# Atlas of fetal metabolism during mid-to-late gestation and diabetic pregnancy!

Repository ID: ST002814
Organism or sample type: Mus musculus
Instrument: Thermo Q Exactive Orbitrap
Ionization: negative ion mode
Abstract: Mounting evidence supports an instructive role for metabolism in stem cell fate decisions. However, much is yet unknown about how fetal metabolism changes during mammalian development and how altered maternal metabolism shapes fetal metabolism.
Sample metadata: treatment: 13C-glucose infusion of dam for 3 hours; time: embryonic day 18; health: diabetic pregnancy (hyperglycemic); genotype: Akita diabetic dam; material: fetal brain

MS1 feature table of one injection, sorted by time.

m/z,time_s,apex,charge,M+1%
134.959,500,1.6e4,-,-
366.041,503,2.0e5,-,-
427.051,503,9.3e4,-,-
224.022,503,8.8e4,-,-
409.040,503,7.6e4,-,-
302.994,503,7.3e4,-,-
203.065,503,6.8e4,-,-
337.039,503,4.9e4,-,-
355.050,503,4.4e4,-,-
393.092,503,4.0e4,-,-
390.979,503,3.2e4,-,-
152.979,503,2.9e4,-,-
789.135,503,2.8e4,-,-
294.991,503,2.5e4,-,-
213.000,503,2.1e4,-,-
408.044,503,2.1e4,-,-
185.080,503,2.0e4,-,-
208.995,503,1.9e4,-,-
465.062,503,1.9e4,-,-
515.052,506,1.6e5,1,23
232.009,506,1.4e5,-,-
533.062,506,1.2e5,-,-
229.081,506,1.1e5,-,-
172.956,506,6.4e4,-,-
182.954,506,6.3e4,-,-
313.002,506,3.9e4,-,-
317.108,506,3.7e4,-,-
425.036,506,3.1e4,-,-
94.991,506,2.9e4,-,-
225.025,506,2.8e4,-,-
144.005,506,2.6e4,-,-
362.030,506,2.5e4,-,-
226.028,506,2.5e4,-,-
151.990,506,2.4e4,-,-
246.960,506,1.7e4,-,-
637.054,510,1.9e5,-,-
258.037,510,1.9e5,-,-
171.039,510,1.4e5,-,-
379.026,510,1.3e5,1,21
628.053,510,1.2e5,-,-
448.002,510,1.1e5,-,-
817.105,510,8.7e4,-,-
616.146,510,7.2e4,1,27
189.050,510,6.9e4,-,-
305.541,510,6.6e4,-,-
120.979,510,6.4e4,-,-
326.036,510,4.6e4,-,-
147.022,510,4.6e4,-,-
151.041,510,3.8e4,-,-
253.012,510,3.5e4,-,-
399.039,510,3.2e4,-,-
147.023,510,3.2e4,-,-
279.034,510,3.1e4,-,-
306.066,510,3.0e4,-,-
417.049,510,3.0e4,-,-
211.024,510,2.9e4,-,-
191.049,510,2.8e4,-,-
156.101,510,2.2e4,-,-
178.070,510,2.1e4,-,-
159.064,510,2.0e4,-,-
237.090,510,1.3e4,-,-
361.015,513,1.5e5,1,25
168.989,513,1.4e5,1,14
431.036,513,7.9e4,-,-
166.013,513,7.2e4,-,-
447.988,513,6.6e4,-,-
286.031,513,5.7e4,-,-
589.021,513,5.6e4,-,-
305.040,513,5.4e4,-,-
853.046,513,5.1e4,-,-
503.996,513,4.7e4,-,-
364.026,513,4.1e4,-,-
111.018,513,3.8e4,-,-
171.999,513,3.7e4,-,-
158.923,513,3.4e4,-,-
339.055,513,3.4e4,-,-
400.053,513,3.3e4,-,-
275.043,513,3.0e4,-,-
182.978,513,2.4e4,-,-
171.076,513,1.6e4,-,-
293.174,513,1.4e4,-,-
193.026,516,1.9e5,-,-
351.045,516,1.9e5,-,-
150.038,516,1.9e5,-,-
243.026,516,1.2e5,-,-
73.028,516,1.0e5,-,-
290.966,516,9.5e4,-,-
430.033,516,8.7e4,-,-
492.063,516,8.2e4,-,-
464.044,516,7.6e4,-,-
212.506,516,6.5e4,-,-
131.024,516,6.0e4,-,-
730.038,516,4.8e4,-,-
404.057,516,4.5e4,-,-
202.070,516,4.3e4,-,-
147.008,516,3.6e4,-,-
74.031,516,3.6e4,-,-
106.505,516,2.3e4,-,-
567.037,519,1.9e5,1,21
708.056,519,1.4e5,1,19
398.128,519,1.2e5,-,-
113.042,519,1.2e5,-,-
849.074,519,9.6e4,-,-
114.045,519,9.1e4,-,-
182.971,519,6.8e4,-,-
139.965,519,6.4e4,-,-
990.092,519,6.1e4,-,-
350.047,519,3.5e4,-,-
888.108,519,3.5e4,-,-
871.054,519,2.9e4,-,-
485.098,519,2.8e4,-,-
118.997,519,2.7e4,-,-
332.037,519,2.5e4,-,-
166.042,519,2.2e4,-,-
141.007,522,1.7e5,-,-
323.076,522,7.9e4,-,-
180.002,522,7.4e4,-,-
233.076,522,6.5e4,-,-
240.017,522,6.5e4,-,-
281.045,522,4.1e4,-,-
467.088,522,3.7e4,-,-
254.052,522,3.7e4,-,-
184.060,522,3.2e4,-,-
539.146,522,3.1e4,-,-
464.094,522,3.0e4,-,-
447.092,522,3.0e4,-,-
464.002,522,2.7e4,-,-
255.055,522,2.6e4,-,-
128.070,522,2.4e4,-,-
192.012,522,2.3e4,-,-
156.065,522,2.0e4,-,-
313.169,522,1.8e4,-,-
152.045,522,1.7e4,-,-
986.121,525,1.4e5,-,-
140.003,525,1.3e5,-,-
351.097,525,1.3e5,-,-
340.995,525,1.2e5,-,-
139.986,525,1.1e5,-,-
585.049,525,1.1e5,-,-
140.032,525,9.8e4,-,-
726.066,525,8.1e4,-,-
223.992,525,6.4e4,-,-
260.087,525,6.2e4,-,-
867.083,525,6.2e4,-,-
179.990,525,5.1e4,-,-
201.050,525,5.0e4,-,-
276.082,525,4.5e4,-,-
195.967,525,3.9e4,-,-
172.023,525,3.9e4,-,-
448.110,525,2.9e4,-,-
182.995,525,2.6e4,-,-
95.960,525,2.4e4,-,-
318.976,525,2.3e4,-,-
169.085,525,2.2e4,-,-
205.158,525,1.8e4,-,-
117.054,525,1.8e4,-,-
265.025,525,1.7e4,-,-
113.059,525,1.7e4,-,-
177.966,525,1.6e4,-,-
103.029,528,1.4e5,-,-
149.026,528,1.3e5,-,-
139.989,528,1.2e5,-,-
167.995,528,7.7e4,-,-
190.034,528,7.0e4,-,-
303.093,528,6.7e4,-,-
488.056,528,6.5e4,-,-
274.139,528,5.1e4,-,-
139.998,528,4.8e4,-,-
295.079,528,4.5e4,-,-
160.023,528,4.0e4,-,-
161.007,528,3.4e4,-,-
492.115,528,3.1e4,-,-
78.965,528,2.2e4,-,-
633.133,528,1.7e4,-,-
407.105,532,1.6e5,-,-
219.060,532,1.5e5,-,-
362.077,532,1.4e5,-,-
217.987,532,1.3e5,-,-
246.071,532,9.6e4,-,-
140.054,532,9.1e4,-,-
182.954,532,6.8e4,-,-
182.933,532,5.1e4,-,-
231.026,532,3.0e4,-,-
400.987,535,1.6e5,-,-
219.976,535,1.5e5,-,-
319.035,538,2.1e5,-,-
259.969,538,2.0e5,-,-
364.063,538,1.9e5,-,-
217.045,538,1.3e5,-,-
297.953,538,1.1e5,-,-
336.067,538,1.1e5,-,-
617.999,538,1.1e5,-,-
103.002,538,1.0e5,-,-
445.015,538,9.1e4,-,-
476.981,538,9.1e4,-,-
503.158,538,9.0e4,-,-
342.055,538,9.0e4,-,-
498.964,538,7.5e4,-,-
420.019,538,7.3e4,-,-
400.039,538,7.3e4,-,-
287.993,538,6.5e4,-,-
210.006,538,5.5e4,-,-
415.100,538,5.5e4,-,-
281.935,538,5.4e4,-,-
232.020,538,3.8e4,-,-
357.945,541,2.1e5,-,-
203.065,541,1.5e5,-,-
163.023,541,1.5e5,-,-
133.006,541,1.4e5,-,-
404.050,541,1.3e5,-,-
326.987,541,1.2e5,-,-
523.995,541,1.2e5,-,-
433.940,541,1.2e5,-,-
96.978,541,1.2e5,-,-
179.117,541,9.0e4,-,-
574.957,541,9.0e4,-,-
96.993,541,7.8e4,-,-
431.034,541,6.7e4,-,-
195.016,541,6.6e4,-,-
596.940,541,5.7e4,-,-
440.031,541,5.6e4,-,-
379.066,541,5.4e4,-,-
694.916,541,5.3e4,-,-
139.005,541,5.1e4,-,-
311.167,541,5.0e4,-,-
435.051,541,3.8e4,-,-
234.912,541,3.8e4,-,-
336.998,541,3.4e4,-,-
194.935,544,1.9e5,-,-
264.037,544,1.9e5,-,-
397.077,544,1.8e5,-,-
179.061,544,1.7e5,-,-
98.972,544,1.7e5,-,-
105.017,544,1.5e5,-,-
179.029,544,1.4e5,-,-
122.905,544,1.3e5,-,-
178.938,544,1.3e5,-,-
455.922,544,1.3e5,-,-
277.047,544,1.1e5,-,-
609.061,544,1.1e5,-,-
277.044,544,1.1e5,-,-
336.869,544,1.0e5,-,-
179.065,544,9.5e4,-,-
362.994,544,9.4e4,-,-
194.916,544,9.2e4,-,-
314.878,544,9.1e4,-,-
261.036,544,8.8e4,-,-
196.893,544,8.5e4,-,-
531.915,544,8.3e4,-,-
252.923,544,8.2e4,-,-
335.099,544,7.9e4,-,-
179.086,544,6.8e4,-,-
320.979,544,6.7e4,-,-
219.034,544,6.7e4,-,-
460.993,544,6.5e4,-,-
176.926,544,6.4e4,-,-
396.080,544,6.4e4,-,-
318.987,544,6.3e4,-,-
300.977,544,6.3e4,-,-
179.023,544,6.0e4,-,-
256.908,544,5.8e4,-,-
235.012,544,5.3e4,-,-
270.984,544,5.3e4,-,-
601.134,544,5.2e4,-,-
176.941,544,5.1e4,-,-
194.982,544,5.0e4,-,-
175.945,544,4.9e4,-,-
208.026,544,4.8e4,-,-
268.981,544,4.0e4,-,-
279.565,544,3.8e4,-,-
364.983,544,3.7e4,-,-
232.978,544,3.6e4,-,-
261.006,544,3.6e4,-,-
215.031,544,3.3e4,-,-
352.888,547,2.0e5,-,-
362.013,547,1.8e5,-,-
201.036,547,1.7e5,-,-
132.997,547,1.6e5,-,-
96.964,547,1.5e5,-,-
135.943,547,1.5e5,-,-
134.010,547,1.4e5,-,-
272.922,547,1.3e5,-,-
294.926,547,1.3e5,-,-
398.953,547,1.3e5,-,-
479.075,547,1.2e5,-,-
134.033,547,1.2e5,-,-
439.082,547,1.2e5,-,-
255.911,547,1.1e5,-,-
135.035,547,1.1e5,-,-
125.022,547,1.0e5,-,-
543.026,547,9.0e4,-,-
225.060,547,8.1e4,-,-
96.942,547,7.4e4,-,-
198.916,547,7.3e4,-,-
239.075,547,7.2e4,-,-
96.961,547,7.1e4,-,-
72.015,547,6.5e4,-,-
137.938,547,6.2e4,-,-
496.929,547,6.1e4,-,-
414.843,547,6.1e4,-,-
96.963,547,5.9e4,-,-
141.017,547,5.8e4,-,-
225.983,547,5.8e4,-,-
382.993,547,5.7e4,-,-
206.065,547,5.7e4,-,-
135.008,547,5.6e4,-,-
132.994,547,5.4e4,-,-
245.026,547,5.3e4,-,-
252.037,547,5.0e4,-,-
553.898,547,4.9e4,-,-
251.039,547,4.8e4,-,-
256.916,547,4.6e4,-,-
283.028,547,4.4e4,-,-
136.040,547,3.9e4,-,-
228.047,547,3.6e4,-,-
473.063,547,3.5e4,-,-
159.028,547,3.5e4,-,-
325.182,547,3.4e4,-,-
330.877,547,3.0e4,-,-
275.020,550,2.0e5,-,-
276.023,550,2.0e5,-,-
230.989,550,1.8e5,-,-
308.055,550,1.8e5,-,-
179.026,550,1.7e5,-,-
396.989,550,1.6e5,-,-
179.079,550,1.5e5,-,-
192.049,550,1.5e5,-,-
231.993,550,1.1e5,-,-
238.975,550,1.0e5,-,-
96.956,550,8.9e4,-,-
416.963,550,7.7e4,-,-
316.952,550,7.5e4,-,-
119.015,550,6.9e4,-,-
519.048,550,6.3e4,-,-
276.978,550,5.4e4,-,-
457.983,550,4.7e4,-,-
239.979,550,4.7e4,-,-
219.047,550,4.5e4,-,-
504.008,550,4.5e4,-,-
476.955,550,4.0e4,-,-
177.002,550,3.9e4,-,-
432.853,550,3.8e4,-,-
396.977,550,3.4e4,-,-
412.867,550,3.2e4,-,-
177.039,550,2.8e4,-,-
394.065,553,1.9e5,-,-
132.971,553,1.7e5,-,-
392.024,553,1.7e5,1,43
171.999,553,1.7e5,-,-
295.051,553,1.5e5,-,-
266.966,553,1.3e5,-,-
417.018,553,1.0e5,-,-
135.011,553,9.6e4,-,-
135.014,553,9.5e4,-,-
133.974,553,9.1e4,-,-
484.983,553,8.7e4,-,-
133.052,553,8.6e4,-,-
296.054,553,8.4e4,-,-
133.033,553,7.6e4,-,-
133.054,553,7.4e4,-,-
135.033,553,7.1e4,-,-
132.991,553,6.5e4,-,-
134.020,553,6.4e4,-,-
434.861,553,6.2e4,-,-
232.996,553,6.1e4,-,-
512.819,553,5.9e4,-,-
134.035,553,5.4e4,-,-
182.936,553,5.3e4,-,-
406.030,553,5.1e4,-,-
378.979,553,4.9e4,-,-
269.976,553,4.9e4,-,-
73.019,553,4.1e4,-,-
317.956,553,3.4e4,-,-
280.034,553,3.4e4,-,-
232.901,553,2.9e4,-,-
349.019,556,1.7e5,-,-
377.010,556,1.5e5,-,-
336.885,556,7.8e4,-,-
135.037,556,7.2e4,-,-
350.023,556,7.1e4,-,-
351.026,556,6.1e4,-,-
418.971,556,5.2e4,-,-
72.991,556,4.3e4,-,-
498.055,556,3.8e4,-,-
480.979,556,3.3e4,-,-
312.976,556,3.3e4,-,-
324.058,556,3.2e4,-,-
510.856,556,3.0e4,-,-
166.021,556,2.3e4,-,-
535.033,560,1.1e5,-,-
137.032,560,9.7e4,-,-
497.052,560,6.7e4,-,-
322.052,560,6.1e4,-,-
380.020,560,5.5e4,-,-
390.952,560,4.4e4,-,-
270.027,560,4.3e4,-,-
146.008,560,4.3e4,-,-
402.965,560,3.7e4,-,-
323.055,560,3.6e4,-,-
325.062,560,3.2e4,-,-
